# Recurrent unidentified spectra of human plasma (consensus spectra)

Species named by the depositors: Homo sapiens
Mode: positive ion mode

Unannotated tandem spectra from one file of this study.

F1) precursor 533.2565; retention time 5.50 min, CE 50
HIGH [>30%]:
74.0604, 84.0448, 86.0968, 87.0557, 102.0553, 129.0662, 132.1022, 143.0818, 199.0716
MID [5-30%]:
111.0556, 126.0552, 140.0709, 143.1182, 153.0661, 169.0611, 171.0766, 181.0610, 188.1031, 189.1235, 198.0875, 203.1028, 268.0929

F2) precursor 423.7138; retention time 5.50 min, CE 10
HIGH [>30%]:
245.0768, 423.7135
MID [5-30%]:
72.0810, 118.0864, 217.0819, 344.1451, 414.7084, 415.2005
LOW [<5%]:
246.0803, 365.1747, 406.1608, 415.7019

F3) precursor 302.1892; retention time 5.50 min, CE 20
HIGH [>30%]:
171.1128, 221.1391, 230.1540
MID [5-30%]:
154.0863, 172.0969, 288.1918, 293.1840
LOW [<5%]:
158.1092, 197.1284, 238.1657, 256.8954

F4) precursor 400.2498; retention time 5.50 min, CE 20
HIGH [>30%]:
400.2499
MID [5-30%]:
172.0968, 263.1601, 269.1733, 314.7049
LOW [<5%]:
154.0862, 171.1128, 173.1002, 264.1636, 306.1912, 315.2070, 327.7128, 336.7182, 342.2020, 385.2444, 391.2446, 391.7410

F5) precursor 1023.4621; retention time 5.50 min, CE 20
HIGH [>30%]:
615.3085, 1023.4615
MID [5-30%]:
156.0723, 284.1678, 478.2492, 616.3115, 729.8573, 850.9211, 945.9247, 946.4259
LOW [<5%]:
80.9428, 421.2271, 460.2391, 725.2718, 730.3561, 851.4208, 908.4309, 908.9344, 946.9269, 1014.4567, 1014.9544

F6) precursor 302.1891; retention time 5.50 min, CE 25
HIGH [>30%]:
154.0862, 171.1128, 221.1390
MID [5-30%]:
153.1022, 158.1091, 172.0969, 197.1285, 212.1338, 230.1539, 256.8955, 270.1811, 288.1918
LOW [<5%]:
111.0441, 128.0706

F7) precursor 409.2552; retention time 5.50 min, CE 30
HIGH [>30%]:
154.0862, 172.0968, 342.2023
MID [5-30%]:
118.0863, 155.0896, 171.1129, 173.1002, 189.1234, 196.1445, 197.1285, 214.1551, 288.1919, 305.2184, 324.1918, 336.7179, 343.2056, 367.2340, 385.2446, 409.2553
LOW [<5%]:
263.1602, 315.1967, 337.2198

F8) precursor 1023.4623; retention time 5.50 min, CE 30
HIGH [>30%]:
110.0667, 156.0724, 266.1573, 346.0846, 615.3087
MID [5-30%]:
129.0977, 195.0835, 231.1199, 266.1213, 284.1680, 314.1324, 323.1790, 332.1430, 421.2277, 460.2384, 478.2492, 616.3114, 652.3219, 652.8230, 725.2720, 729.8566, 730.3541

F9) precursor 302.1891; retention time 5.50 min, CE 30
HIGH [>30%]:
154.0863, 171.1128, 197.1285, 221.1390
MID [5-30%]:
100.0756, 101.0597, 111.0443, 118.0863, 128.0706, 153.1023, 155.0897, 158.1092, 172.0969, 196.1445, 212.1339, 245.1495, 256.8957, 262.1762, 270.1812, 288.1918
LOW [<5%]:
187.0279, 274.9053

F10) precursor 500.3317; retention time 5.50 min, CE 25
HIGH [>30%]:
172.0967, 500.3322
MID [5-30%]:
154.0863, 171.1128, 215.1390, 232.1655, 321.2208, 342.2020, 384.7531, 385.2477, 406.2738, 414.7870, 469.8044, 491.3262, 491.8269
LOW [<5%]:
197.1283, 214.1551, 402.2712, 406.7754, 415.2884, 445.3129, 492.3247

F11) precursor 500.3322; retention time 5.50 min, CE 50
HIGH [>30%]:
154.0863
MID [5-30%]:
153.1022, 155.0896, 171.1128, 172.0967, 196.1444, 197.1284, 214.1549, 215.1390
LOW [<5%]:
110.0965

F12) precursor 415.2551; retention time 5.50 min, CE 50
HIGH [>30%]:
154.0862
MID [5-30%]:
82.0651, 100.0757, 110.0964, 118.0862, 126.0913, 153.1022, 155.0894, 171.1128, 172.0967, 196.1444, 197.1284, 227.1390, 245.1495
LOW [<5%]:
110.0600

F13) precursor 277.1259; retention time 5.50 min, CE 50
HIGH [>30%]:
55.9337, 56.9640, 84.9590, 102.9696, 147.0435, 158.9273, 169.9325, 176.9380, 194.9486
MID [5-30%]:
58.9596, 67.0534, 81.0692, 91.0536, 93.0692, 111.8687, 119.0485, 120.9801, 163.8849, 181.8956, 182.9552, 203.9381, 259.1150

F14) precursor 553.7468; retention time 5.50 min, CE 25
HIGH [>30%]:
553.7465
MID [5-30%]:
86.0941, 110.0691, 317.6548, 344.1440, 369.1867, 438.7192, 481.2094, 481.7108, 495.2063, 495.7072, 504.2122, 544.7423, 545.2372
LOW [<5%]:
72.0782, 231.0593, 255.1433, 382.1770, 439.2203, 496.2352, 497.2441, 545.7374

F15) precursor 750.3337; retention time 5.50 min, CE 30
HIGH [>30%]:
56.0499, 86.0968, 147.0767, 182.0450, 185.1651, 213.1600, 230.1139, 263.0699, 294.1121, 374.1017, 392.1120, 456.1726
MID [5-30%]:
72.0812, 259.0747, 310.1035, 327.1304, 328.1137, 345.1404, 391.1286, 409.1394, 438.1617, 457.2300

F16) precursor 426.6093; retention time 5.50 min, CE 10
HIGH [>30%]:
422.8058

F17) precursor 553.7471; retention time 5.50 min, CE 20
HIGH [>30%]:
553.7464
LOW [<5%]:
80.9454, 86.0939, 110.0690, 344.1440, 369.1866, 382.1765, 438.7187, 439.2201, 473.1862, 481.2086, 481.7108, 495.2066, 495.7077, 496.2331, 497.2459, 504.2120, 504.7129, 544.7421, 545.2350, 545.7373

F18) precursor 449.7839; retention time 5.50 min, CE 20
HIGH [>30%]:
172.0967, 215.1390, 245.1495, 288.1916, 364.2389, 449.7846
MID [5-30%]:
154.0862, 197.1284, 216.1424, 327.7128, 328.2144, 342.7178, 364.7403, 367.2338, 419.2577, 440.2871
LOW [<5%]:
171.1128, 306.1921, 342.2028

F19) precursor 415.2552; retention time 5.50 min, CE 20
HIGH [>30%]:
397.2446, 415.2550
MID [5-30%]:
154.0863, 171.1128, 172.0969, 245.1497
LOW [<5%]:
197.1284, 215.1392, 287.2078, 288.1918, 398.2495

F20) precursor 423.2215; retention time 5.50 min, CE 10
HIGH [>30%]:
423.2213
MID [5-30%]:
422.2719
LOW [<5%]:
422.2402, 422.7776, 422.9421, 423.0281, 423.2685

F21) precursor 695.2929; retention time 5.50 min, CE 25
HIGH [>30%]:
156.0740, 695.2923
MID [5-30%]:
110.0683, 327.1307, 346.0861, 615.3105, 618.6078, 618.9418, 643.6028, 643.9369, 649.6053, 649.9418, 656.9500, 657.2849, 683.6192, 689.2885, 689.6227, 689.9573, 690.2902
LOW [<5%]:
580.2653, 657.6162, 683.2856

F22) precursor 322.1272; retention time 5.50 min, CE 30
HIGH [>30%]:
88.0391, 110.0711, 130.0649, 132.0806, 143.0449, 167.0926, 178.0609, 195.0875
MID [5-30%]:
102.0548, 122.0711, 144.0806, 148.0602, 158.0837, 159.0917, 169.0759, 170.0599, 187.0865, 225.0658, 239.0814, 274.1186, 285.1194, 307.1037

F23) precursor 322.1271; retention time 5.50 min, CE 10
HIGH [>30%]:
274.1185, 322.1271
MID [5-30%]:
88.0391, 130.0649, 284.1030, 302.1135, 313.1218
LOW [<5%]:
132.0805, 143.0449, 148.0602, 187.0864, 195.0874, 256.0988, 275.1222, 298.9738, 303.1163, 303.1342, 304.1168, 305.1096

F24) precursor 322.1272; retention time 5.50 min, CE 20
HIGH [>30%]:
88.0391, 130.0649, 132.0806, 143.0449, 195.0875, 274.1186
MID [5-30%]:
102.0548, 110.0711, 148.0603, 159.0916, 167.0926, 170.0599, 178.0610, 187.0865, 225.0658, 256.0998, 275.1221, 284.1032, 285.1198, 302.1135, 303.1338, 307.1037

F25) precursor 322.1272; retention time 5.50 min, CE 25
HIGH [>30%]:
88.0391, 130.0649, 132.0806, 143.0449, 195.0875, 274.1186
MID [5-30%]:
102.0548, 110.0711, 148.0603, 158.0837, 159.0916, 167.0926, 169.0759, 170.0599, 178.0609, 187.0865, 225.0658, 239.0815, 256.0996, 285.1195, 303.1340, 307.1036

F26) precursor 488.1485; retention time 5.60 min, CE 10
HIGH [>30%]:
488.1480

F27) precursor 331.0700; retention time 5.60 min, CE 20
HIGH [>30%]:
203.0228, 221.0333, 331.0701
MID [5-30%]:
185.0121
LOW [<5%]:
204.0261

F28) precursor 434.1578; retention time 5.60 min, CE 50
HIGH [>30%]:
184.0518
MID [5-30%]:
132.0563, 167.0252, 185.0553

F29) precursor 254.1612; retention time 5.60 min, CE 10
HIGH [>30%]:
254.1611
LOW [<5%]:
80.9479, 90.9766, 140.0817, 141.1135, 193.1446, 194.1286, 195.1127, 210.1712, 212.9459, 214.0162, 231.0178, 231.0334, 231.8984, 232.0264, 236.9383, 237.1344, 249.9087

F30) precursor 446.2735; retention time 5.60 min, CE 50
HIGH [>30%]:
154.0855, 172.0961
MID [5-30%]:
110.0956, 118.0854, 155.0888, 196.1439, 197.1279, 270.1809
LOW [<5%]:
126.0905

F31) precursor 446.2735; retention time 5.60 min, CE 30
HIGH [>30%]:
154.0855, 172.0962, 342.2020
MID [5-30%]:
171.1122, 173.0995, 189.1227, 197.1279, 263.1597, 270.1807, 288.1914, 288.6833, 324.1914, 343.2055, 379.2549, 433.2657, 446.2736
LOW [<5%]:
155.0888, 373.7363

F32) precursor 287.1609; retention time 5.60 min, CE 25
HIGH [>30%]:
70.0648, 120.0805, 254.1611
MID [5-30%]:
112.0866, 121.0838, 157.1082, 166.0861, 194.1286, 195.1127, 226.8938, 235.8955, 237.1345, 240.9112, 254.8886
LOW [<5%]:
193.1446

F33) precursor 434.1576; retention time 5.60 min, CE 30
HIGH [>30%]:
184.0519
MID [5-30%]:
240.1146, 360.0843
LOW [<5%]:
185.0553

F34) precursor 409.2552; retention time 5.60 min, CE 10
HIGH [>30%]:
409.2552
LOW [<5%]:
409.6003

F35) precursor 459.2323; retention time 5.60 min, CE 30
HIGH [>30%]:
72.0810, 217.0819, 245.0769
MID [5-30%]:
84.0446, 84.0810, 88.0395, 90.0552, 102.0551, 129.1024, 181.0608, 189.1234, 199.0715, 386.2036
LOW [<5%]:
228.1707, 258.1084, 344.1452

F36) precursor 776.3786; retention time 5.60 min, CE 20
HIGH [>30%]:
258.1086, 315.1665, 345.1404, 444.2088, 531.2409, 590.2778, 641.2886, 659.2992
MID [5-30%]:
101.0712, 184.0736, 187.1080, 216.0981, 246.1451, 327.1300, 333.1769, 426.1986, 462.2196, 473.1989, 513.2302, 548.2679, 572.2676, 776.3786

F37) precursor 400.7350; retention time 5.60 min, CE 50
HIGH [>30%]:
72.0810, 86.0966
MID [5-30%]:
70.0654, 84.0446, 101.0711, 102.0552, 112.0871, 115.0867, 129.0660, 158.0925, 185.1649, 232.1406, 240.0980
LOW [<5%]:
140.0818, 175.1190, 257.1610, 360.1992

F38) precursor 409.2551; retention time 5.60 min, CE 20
HIGH [>30%]:
409.2552
MID [5-30%]:
172.0969, 342.2024
LOW [<5%]:
154.0863, 171.1128, 173.1003, 189.1235, 215.1391, 263.1602, 315.1971, 315.6983, 336.2260, 336.7179, 337.2198, 343.2056, 345.2316, 369.0168, 385.2446, 386.2488, 400.2501, 400.7460, 401.2444

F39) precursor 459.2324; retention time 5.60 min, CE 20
HIGH [>30%]:
72.0810, 90.0552, 217.0819, 245.0769
MID [5-30%]:
189.1235, 344.1455, 365.1741
LOW [<5%]:
129.1024, 246.0804

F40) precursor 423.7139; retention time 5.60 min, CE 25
HIGH [>30%]:
72.0811, 217.0819, 245.0768
MID [5-30%]:
84.0446, 84.0810, 88.0396, 102.0551, 110.0715, 118.0864, 129.1024, 181.0609, 183.1130, 199.0714, 218.0858, 228.1707, 229.1182, 240.0981, 358.1608
LOW [<5%]:
101.0711, 246.0803, 344.1447, 357.2129

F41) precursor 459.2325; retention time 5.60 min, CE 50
HIGH [>30%]:
72.0811, 84.0447, 84.0810, 129.1024
MID [5-30%]:
55.0545, 88.0396, 90.0552, 102.0552, 129.0661, 181.0609, 183.1130, 195.1129, 199.0716, 217.0820, 228.1707, 240.1344, 245.0769
LOW [<5%]:
157.0610

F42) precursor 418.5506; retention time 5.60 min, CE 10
HIGH [>30%]:
412.8813, 413.2155
MID [5-30%]:
84.0444, 130.0496, 147.0764, 400.8680, 401.2011, 406.8751, 407.2080
LOW [<5%]:
102.0549

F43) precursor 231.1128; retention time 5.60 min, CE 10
HIGH [>30%]:
231.1127
MID [5-30%]:
140.9871
LOW [<5%]:
114.9714, 158.9612, 176.9718, 189.9802, 207.0171, 207.0313, 207.9664

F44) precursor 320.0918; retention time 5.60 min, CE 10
HIGH [>30%]:
297.0755
MID [5-30%]:
279.0649, 296.8632, 298.0790, 315.0862

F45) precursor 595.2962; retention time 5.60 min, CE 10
HIGH [>30%]:
595.2954
LOW [<5%]:
178.2292, 578.2710

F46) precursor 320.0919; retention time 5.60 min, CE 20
HIGH [>30%]:
297.0756
MID [5-30%]:
279.0651, 296.8632, 298.0791, 315.0863
LOW [<5%]:
70.0642

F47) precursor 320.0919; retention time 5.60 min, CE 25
HIGH [>30%]:
297.0757, 315.0863
MID [5-30%]:
70.0642, 84.9589, 102.9695, 216.9062, 279.0651, 298.0792
LOW [<5%]:
296.8633

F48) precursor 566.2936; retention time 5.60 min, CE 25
HIGH [>30%]:
249.1347, 364.1615, 435.1985, 566.2930
MID [5-30%]:
95.0607, 122.0715, 221.1399, 407.2036, 436.2014, 453.2093, 548.2825
LOW [<5%]:
187.0716, 250.1382, 365.1649, 520.2885

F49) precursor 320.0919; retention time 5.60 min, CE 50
HIGH [>30%]:
84.9589, 102.9695
MID [5-30%]:
56.9639, 70.0643, 120.9801

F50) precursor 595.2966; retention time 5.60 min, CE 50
HIGH [>30%]:
292.1267, 406.2060, 431.2011, 448.2277
MID [5-30%]:
195.0739, 259.1165, 276.1432, 338.1586, 349.1845, 355.1852, 374.1796, 385.1955, 388.1955, 389.1789, 391.2067, 402.2229, 407.2084, 432.2042, 439.1952, 578.2695
LOW [<5%]:
329.1582, 345.2009

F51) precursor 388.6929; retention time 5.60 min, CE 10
HIGH [>30%]:
72.0810, 118.0864, 187.1077, 388.6925
MID [5-30%]:
84.0444, 101.0710, 159.1128, 229.1182, 246.1445, 258.1085, 315.1662, 316.1504, 321.1479, 330.1529, 333.1766, 371.1727, 371.2277, 380.1792

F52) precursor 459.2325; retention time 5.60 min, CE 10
HIGH [>30%]:
459.2318
MID [5-30%]:
72.0810, 90.0552, 189.1235, 245.0769, 344.1452, 414.7083, 415.2098
LOW [<5%]:
217.0819, 246.0799, 345.1481, 365.1749, 400.7111, 401.2131, 415.7104, 441.3201, 450.2260, 450.7226

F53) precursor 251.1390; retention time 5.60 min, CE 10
HIGH [>30%]:
251.1389
MID [5-30%]:
148.9769, 188.1069, 205.1332, 209.9847, 210.9230, 227.9557, 228.8999, 228.9337, 232.9283, 246.9111
LOW [<5%]:
130.9662, 186.9912, 187.9862, 188.0229, 205.0014, 209.9438, 210.0070, 210.0208, 210.9506, 228.9132, 229.0003

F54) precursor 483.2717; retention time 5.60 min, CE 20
HIGH [>30%]:
483.2712
LOW [<5%]:
74.0581, 86.0944, 129.1003, 132.0999, 173.0901, 203.1013, 231.0957, 439.9069, 441.2971, 477.2686, 477.9352

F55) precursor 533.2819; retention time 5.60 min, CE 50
HIGH [>30%]:
84.0447, 84.0811, 86.0968, 129.1025, 150.0916, 171.1130, 192.1021
MID [5-30%]:
81.0338, 82.0655, 85.0288, 110.0603, 126.0916, 162.0916, 164.1073, 174.0917, 179.1180, 180.1021, 210.1127, 241.1547, 290.1500, 302.1498, 336.1553

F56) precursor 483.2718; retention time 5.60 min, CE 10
HIGH [>30%]:
483.2709
LOW [<5%]:
414.8662, 441.2964, 442.2998

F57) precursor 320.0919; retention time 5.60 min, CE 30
HIGH [>30%]:
84.9589, 297.0757
MID [5-30%]:
70.0643, 102.9695, 120.9801, 216.9063, 279.0650, 298.0791, 315.0864
LOW [<5%]:
198.8956

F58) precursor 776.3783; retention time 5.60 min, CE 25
HIGH [>30%]:
101.0713, 187.1079, 216.0981, 258.1086, 315.1663, 327.1299, 345.1404, 444.2088
MID [5-30%]:
159.1132, 184.0736, 228.1347, 229.1182, 246.1450, 316.1504, 333.1770, 426.1989, 455.1889, 473.1987, 513.2298, 531.2404, 590.2781, 641.2891

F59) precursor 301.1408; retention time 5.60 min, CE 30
HIGH [>30%]:
89.0587, 226.8932, 236.8775, 237.9079, 254.8879
MID [5-30%]:
72.0797, 84.9587, 86.0953, 102.9690, 133.0851, 157.1327, 175.9072, 193.9181, 206.8871, 208.8827, 219.8972, 224.8979, 231.8990, 236.9206, 249.9097, 255.9186, 301.1415

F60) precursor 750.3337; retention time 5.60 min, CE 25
HIGH [>30%]:
147.0767, 213.1599, 263.0697, 294.1119, 374.1016, 392.1116, 409.1387
MID [5-30%]:
86.0968, 182.0452, 185.1651, 230.1137, 345.1402, 391.1277, 456.1727, 457.2291, 474.1839, 502.1595, 520.1707, 538.1816, 540.2662, 604.2642, 686.3348

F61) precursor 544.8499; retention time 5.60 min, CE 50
HIGH [>30%]:
154.0862, 172.0967
MID [5-30%]:
58.0652, 102.0914, 110.0964, 153.1021, 155.0895, 171.1128, 196.1443, 197.1284
LOW [<5%]:
215.1389

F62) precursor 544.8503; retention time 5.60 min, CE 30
HIGH [>30%]:
102.0913, 154.0861, 172.0967, 263.1601
MID [5-30%]:
171.1127, 173.0999, 197.1284, 215.1390, 290.2079, 341.2373, 342.2027, 413.7736, 459.3070, 512.3084, 544.8508
LOW [<5%]:
58.0649, 288.1923, 359.2292, 387.2611

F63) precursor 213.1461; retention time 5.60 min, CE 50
HIGH [>30%]:
56.9641, 84.9592, 90.9027
MID [5-30%]:
55.9337, 72.9365, 89.9059, 90.9472, 102.9698, 106.0647, 108.9134, 108.9578, 120.9805, 126.9240, 131.9295, 131.9739, 149.9402, 149.9846, 169.9327, 203.9384
LOW [<5%]:
55.0536, 70.0645, 186.9355
